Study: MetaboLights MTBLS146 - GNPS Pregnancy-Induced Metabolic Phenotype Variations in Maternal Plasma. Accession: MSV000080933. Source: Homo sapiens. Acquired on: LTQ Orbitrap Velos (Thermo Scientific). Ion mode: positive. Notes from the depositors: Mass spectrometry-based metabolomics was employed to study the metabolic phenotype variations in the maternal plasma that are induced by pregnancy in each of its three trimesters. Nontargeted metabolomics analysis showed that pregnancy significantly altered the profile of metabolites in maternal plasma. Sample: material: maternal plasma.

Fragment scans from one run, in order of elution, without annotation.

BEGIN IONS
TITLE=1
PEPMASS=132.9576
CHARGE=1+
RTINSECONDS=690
88.988 999
101.022 885
105.103 331
87.018 71
88.096 46
90.005 37
119.034 31
103.086 24
93.107 13
73.082 10
END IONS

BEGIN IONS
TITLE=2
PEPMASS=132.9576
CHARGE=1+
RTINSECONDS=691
88.987 999
101.070 975
105.105 277
87.033 107
91.126 57
90.088 22
103.120 19
115.038 18
END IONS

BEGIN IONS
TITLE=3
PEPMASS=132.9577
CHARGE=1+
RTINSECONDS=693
88.939 999
100.994 934
105.104 332
91.125 72
88.049 36
115.112 25
90.060 25
118.972 23
103.034 14
END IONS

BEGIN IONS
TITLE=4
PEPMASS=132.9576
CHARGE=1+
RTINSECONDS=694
101.030 999
88.994 882
105.101 274
91.101 78
87.052 46
88.064 44
90.102 24
119.087 21
103.063 11
END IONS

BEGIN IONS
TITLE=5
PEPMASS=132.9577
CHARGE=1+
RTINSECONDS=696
89.017 999
101.030 960
105.096 320
87.095 95
91.113 77
86.112 31
118.996 31
89.996 30
115.104 24
106.073 19
103.112 14
END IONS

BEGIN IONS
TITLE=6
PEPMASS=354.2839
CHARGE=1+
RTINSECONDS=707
103.111 999
175.092 879
337.223 256
119.083 12
END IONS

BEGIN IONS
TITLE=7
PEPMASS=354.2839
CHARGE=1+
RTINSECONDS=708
103.113 999
175.129 870
337.188 267
173.968 11
335.354 11
END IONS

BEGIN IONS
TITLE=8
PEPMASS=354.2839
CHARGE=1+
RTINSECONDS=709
103.066 999
175.099 944
337.323 230
119.158 16
163.190 13
END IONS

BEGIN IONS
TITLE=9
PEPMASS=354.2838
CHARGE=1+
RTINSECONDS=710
103.090 999
175.090 843
337.214 289
163.102 18
119.050 12
END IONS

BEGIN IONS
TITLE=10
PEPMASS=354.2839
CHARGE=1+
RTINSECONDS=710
103.117 999
175.088 849
337.192 255
119.097 15
309.307 14
END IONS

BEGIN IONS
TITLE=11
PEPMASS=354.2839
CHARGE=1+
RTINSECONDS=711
103.105 999
175.097 921
337.206 278
163.185 16
119.107 13
267.165 10
END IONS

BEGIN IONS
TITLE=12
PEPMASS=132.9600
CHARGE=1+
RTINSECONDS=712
101.090 999
89.014 577
90.090 22
119.143 22
100.083 16
END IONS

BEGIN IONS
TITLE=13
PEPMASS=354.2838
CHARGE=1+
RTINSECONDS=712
103.142 999
175.137 882
337.254 256
267.147 23
119.103 14
322.076 10
END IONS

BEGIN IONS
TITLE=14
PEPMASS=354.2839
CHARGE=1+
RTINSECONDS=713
103.117 999
175.131 828
337.321 220
322.301 18
163.206 17
266.906 17
119.082 13
309.256 10
END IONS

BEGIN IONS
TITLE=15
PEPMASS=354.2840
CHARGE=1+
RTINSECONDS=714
103.093 999
175.102 914
337.221 288
267.133 20
309.305 18
322.223 17
119.139 15
310.315 13
END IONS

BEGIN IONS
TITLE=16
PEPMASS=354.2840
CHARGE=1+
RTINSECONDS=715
175.131 999
337.363 264
267.196 25
322.104 20
309.278 16
335.342 13
295.293 10
END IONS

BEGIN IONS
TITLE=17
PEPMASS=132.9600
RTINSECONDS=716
101.052 999
88.988 582
119.096 25
90.108 25
103.075 19
END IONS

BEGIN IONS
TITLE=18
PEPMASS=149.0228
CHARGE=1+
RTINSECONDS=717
116.987 999
121.036 779
119.077 127
107.110 125
131.121 39
85.088 38
122.061 28
127.153 18
130.046 15
129.028 15
105.101 13
83.110 10
END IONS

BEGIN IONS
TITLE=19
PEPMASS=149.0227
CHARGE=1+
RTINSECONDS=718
121.037 999
116.974 959
93.125 140
107.139 139
131.133 137
119.036 130
135.030 56
105.120 48
132.165 45
144.947 35
122.078 34
81.057 21
141.166 20
129.013 19
85.085 19
126.151 11
83.113 11
115.064 10
END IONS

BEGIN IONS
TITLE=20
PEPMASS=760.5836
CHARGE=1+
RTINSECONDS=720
496.334 999
504.358 672
478.371 366
497.346 342
577.531 221
505.313 218
522.349 186
479.348 139
578.515 90
523.335 72
498.351 55
506.266 44
503.428 41
518.982 30
579.479 25
480.448 24
576.662 23
502.348 22
422.420 21
636.571 17
524.351 17
635.662 16
445.408 15
521.420 14
620.576 11
701.470 10
END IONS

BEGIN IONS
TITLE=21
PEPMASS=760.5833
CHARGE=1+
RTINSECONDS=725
496.360 999
504.365 662
478.366 370
497.355 279
505.337 231
577.560 210
522.392 199
479.405 110
578.575 101
523.347 67
498.347 60
519.027 33
506.314 31
422.366 21
480.402 20
445.308 20
503.359 19
579.552 19
623.545 16
636.624 16
635.531 15
637.588 15
502.339 14
524.340 14
419.244 13
576.278 12
520.192 11
521.329 11
619.738 10
638.747 10
END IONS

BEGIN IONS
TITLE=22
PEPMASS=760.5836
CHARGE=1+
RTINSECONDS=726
496.379 999
504.381 659
478.381 351
497.367 293
505.338 252
577.578 225
522.346 218
479.380 139
578.566 98
523.348 65
498.367 45
506.297 38
519.058 33
503.398 30
422.402 27
636.636 22
635.584 20
480.417 19
445.296 19
524.385 18
623.517 17
579.537 17
502.361 16
576.516 10
END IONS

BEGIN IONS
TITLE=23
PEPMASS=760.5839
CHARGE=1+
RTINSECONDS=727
496.385 999
504.370 707
478.365 421
497.374 297
505.310 253
577.516 252
522.331 215
479.332 129
578.515 98
523.323 67
498.349 57
506.300 47
519.003 40
636.664 26
623.560 25
760.588 24
635.598 22
503.409 22
480.348 21
579.585 19
524.400 19
445.290 18
422.343 16
638.965 15
576.521 14
700.628 14
502.318 12
521.391 12
637.655 11
END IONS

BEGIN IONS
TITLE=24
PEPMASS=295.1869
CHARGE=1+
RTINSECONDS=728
232.932 999
183.086 685
277.332 641
265.249 216
251.133 108
267.234 105
252.233 73
250.290 67
264.294 65
223.144 59
234.034 57
280.185 53
279.250 51
237.290 50
171.155 48
235.207 44
175.117 35
221.270 34
254.217 33
225.264 30
281.285 29
165.203 28
179.228 28
137.152 27
253.292 27
266.226 25
185.161 24
177.222 23
199.239 23
157.154 23
139.088 23
189.135 22
203.029 19
239.286 19
276.298 18
169.154 17
END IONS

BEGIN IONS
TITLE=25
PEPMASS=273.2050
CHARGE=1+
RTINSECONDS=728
161.062 999
143.059 758
241.160 202
129.137 57
215.166 53
229.170 45
227.173 43
111.133 42
228.192 40
230.264 37
255.320 36
216.205 26
243.078 20
217.169 17
242.115 16
214.208 13
244.159 13
245.256 12
105.090 12
201.128 12
182.036 12
175.128 12
115.139 11
END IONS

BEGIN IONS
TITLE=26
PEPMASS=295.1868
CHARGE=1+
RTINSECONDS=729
232.882 999
183.065 856
277.265 493
263.264 270
265.102 174
251.111 156
264.247 127
252.187 111
238.225 102
267.314 75
245.295 67
259.299 60
223.138 56
250.272 54
221.257 54
280.271 52
171.201 49
234.031 46
279.296 40
235.087 37
218.992 35
266.215 32
254.265 30
237.201 28
224.198 28
211.141 25
199.159 24
149.152 24
169.064 24
225.212 21
207.251 21
278.290 21
202.884 21
133.071 19
157.163 19
213.158 18
END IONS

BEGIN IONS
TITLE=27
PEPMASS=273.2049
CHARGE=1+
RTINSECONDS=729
161.070 999
143.048 695
241.201 137
129.148 62
228.181 39
111.106 39
227.218 32
215.115 27
230.173 26
229.160 24
255.230 22
231.236 20
216.237 11
243.193 10
END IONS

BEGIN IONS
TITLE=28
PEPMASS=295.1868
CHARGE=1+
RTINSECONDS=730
232.937 999
183.081 847
263.275 428
265.283 169
252.193 106
251.059 91
233.843 88
245.273 86
264.287 81
267.097 75
279.174 73
262.286 67
250.278 60
185.125 52
254.272 50
151.168 37
171.066 35
239.264 33
237.282 33
219.126 32
225.217 31
197.208 31
268.143 31
165.141 27
236.237 26
223.056 26
157.148 25
187.211 25
163.204 22
234.981 22
278.187 21
286.752 19
161.206 19
155.046 18
139.020 16
162.156 16
END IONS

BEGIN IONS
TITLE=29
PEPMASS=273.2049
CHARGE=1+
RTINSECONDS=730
161.117 999
143.090 773
241.214 188
255.309 41
227.142 37
228.242 34
111.108 34
243.248 26
229.196 25
215.181 20
END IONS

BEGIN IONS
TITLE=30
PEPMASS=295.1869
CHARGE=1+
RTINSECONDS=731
232.893 999
183.020 719
277.255 404
263.200 325
265.197 152
264.232 147
251.137 119
252.208 78
234.007 75
259.030 72
238.203 69
267.280 67
279.298 58
218.898 56
237.258 50
253.102 47
245.267 47
185.068 34
171.219 34
286.951 33
199.199 32
181.182 30
175.087 26
250.101 26
165.047 26
236.247 25
268.963 24
239.078 23
225.224 22
235.172 21
161.194 21
278.263 20
266.216 20
254.114 20
151.148 19
157.059 18
END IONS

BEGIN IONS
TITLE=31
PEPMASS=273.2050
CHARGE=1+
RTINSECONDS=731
161.097 999
143.081 759
241.144 201
129.107 74
228.167 46
230.224 41
229.239 39
255.320 36
111.145 30
227.213 21
217.274 20
231.212 17
243.269 15
203.237 14
245.094 13
182.146 12
189.174 12
201.160 10
END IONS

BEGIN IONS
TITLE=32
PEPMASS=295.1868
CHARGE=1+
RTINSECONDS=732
232.864 999
183.072 542
277.319 318
263.264 262
251.127 104
265.141 99
238.293 83
264.236 75
252.191 64
267.245 59
279.274 48
254.211 47
280.227 46
234.080 45
250.170 40
169.153 34
259.277 34
249.187 30
262.159 29
218.919 29
222.975 28
237.176 24
239.224 23
278.336 22
253.252 19
276.183 19
268.270 19
153.034 19
286.823 16
165.176 14
179.176 13
235.192 13
171.135 12
266.121 12
197.125 11
231.230 11
END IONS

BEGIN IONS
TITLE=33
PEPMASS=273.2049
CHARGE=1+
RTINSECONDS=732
161.080 999
143.081 771
241.217 155
129.085 61
215.193 59
229.244 49
228.179 44
230.147 34
216.184 31
111.117 25
227.254 24
160.052 23
231.234 20
242.284 19
243.215 16
213.190 11
263.851 11
245.218 10
END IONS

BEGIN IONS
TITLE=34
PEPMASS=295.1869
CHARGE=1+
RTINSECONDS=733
232.898 999
183.059 387
277.284 324
263.216 310
251.121 108
265.270 80
267.179 75
280.291 69
252.180 58
238.235 51
233.890 47
250.195 47
235.246 41
278.264 40
221.201 37
281.166 33
237.253 32
239.256 31
245.254 30
219.025 28
177.089 27
223.131 25
199.168 24
185.183 23
266.240 23
249.270 21
147.169 21
161.207 20
253.168 19
258.756 18
202.782 18
213.204 17
171.119 16
169.103 16
155.170 15
261.730 14
END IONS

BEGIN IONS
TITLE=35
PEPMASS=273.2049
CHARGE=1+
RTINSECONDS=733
161.047 999
143.041 821
241.205 220
129.059 66
215.179 65
228.189 58
229.199 55
230.188 46
227.260 42
111.134 40
216.206 37
217.159 29
214.139 26
245.254 24
255.252 23
242.301 22
243.174 22
231.207 20
263.777 19
142.088 17
244.074 17
115.155 15
163.135 14
189.231 13
175.219 10
END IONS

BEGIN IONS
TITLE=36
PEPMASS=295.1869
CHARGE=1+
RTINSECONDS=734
232.913 999
183.089 300
277.297 269
263.273 206
265.241 109
238.248 91
251.069 90
267.300 60
262.290 56
234.036 55
253.272 46
245.287 44
280.230 42
279.145 39
252.145 34
249.173 34
266.280 34
250.307 30
199.172 29
219.028 26
258.982 24
223.244 21
171.219 19
211.212 19
235.138 18
165.209 18
209.161 18
254.261 17
221.254 17
151.193 14
268.253 13
161.211 13
185.190 12
122.153 11
189.212 11
149.158 11
END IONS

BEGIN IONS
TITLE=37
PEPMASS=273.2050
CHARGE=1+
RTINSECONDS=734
161.071 999
143.049 712
241.154 185
228.279 72
230.260 69
215.132 61
129.065 57
229.169 57
227.149 53
111.068 46
231.190 36
216.130 32
217.220 25
242.176 24
243.177 24
214.127 23
240.175 20
213.136 17
245.157 15
203.135 15
162.056 14
185.170 13
201.128 11
196.156 11
235.847 11
END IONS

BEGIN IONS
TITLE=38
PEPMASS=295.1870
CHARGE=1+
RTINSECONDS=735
232.916 999
277.299 234
183.090 208
263.317 176
265.194 82
251.137 71
238.256 68
267.267 65
234.008 62
252.286 54
218.985 46
249.265 45
259.167 39
250.273 38
253.177 37
237.257 33
278.316 33
280.187 31
171.163 29
235.158 26
223.116 25
279.282 25
221.145 22
281.316 21
199.252 17
266.330 17
211.169 16
185.010 14
254.287 14
283.089 12
239.277 11
226.993 11
225.243 11
END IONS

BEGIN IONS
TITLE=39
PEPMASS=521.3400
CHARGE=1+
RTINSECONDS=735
502.553 999
503.442 698
185.187 32
504.189 23
258.246 19
443.354 13
337.414 12
END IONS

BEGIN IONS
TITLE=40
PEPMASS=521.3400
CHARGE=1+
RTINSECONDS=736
503.486 999
185.179 50
258.239 24
461.349 24
443.366 21
337.394 17
504.509 11
END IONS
